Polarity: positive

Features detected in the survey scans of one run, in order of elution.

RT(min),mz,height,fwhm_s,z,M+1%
8.82,130.009,1.0e1,6,-,-
8.83,154.997,1.5e1,4,-,-
8.83,156.972,1.4e1,4,-,-
8.84,230.246,1.7e1,4,-,-
8.84,112.963,1.5e1,10,-,-
8.86,186.959,5.1e1,16,-,-
8.88,111.985,2.7e1,12,-,-
8.88,130.012,1.0e1,7,-,-
8.88,139.023,1.0e1,9,-,-
8.89,115.963,1.7e1,4,-,-
8.89,145.931,1.3e1,3,-,-
8.89,140.994,9.1e0,3,-,-
8.90,115.966,2.5e1,23,-,-
8.90,241.887,1.6e1,7,-,-
8.90,143.959,1.6e1,7,-,-
8.91,139.990,2.5e1,6,-,-
8.91,159.965,1.4e1,10,-,-
8.91,100.013,9.1e0,3,-,-
8.92,141.961,5.0e1,57,-,-
8.94,114.967,1.1e1,6,-,-
8.95,117.937,9.1e0,3,-,-
8.97,128.952,4.9e1,9,-,-
8.97,113.016,1.1e1,7,-,-
8.99,153.985,9.4e0,4,-,-
9.02,114.973,1.5e1,4,-,-
9.02,145.931,1.2e1,6,-,-
9.03,143.961,2.0e1,4,-,-
9.03,171.994,1.1e1,6,-,-
9.05,100.506,1.8e1,9,-,-
9.05,158.008,1.1e1,11,-,-
9.06,114.970,9.1e0,2,-,-
9.08,182.986,1.1e1,5,-,-
9.12,115.970,1.9e1,7,-,-
9.12,156.971,1.5e1,7,-,-
9.12,112.960,1.0e1,3,-,-
9.12,159.968,1.0e1,7,-,-
9.12,367.039,9.1e0,4,-,-
9.12,147.066,1.9e1,4,-,-
9.12,388.669,1.6e1,4,-,-
9.12,106.077,1.6e1,3,-,-
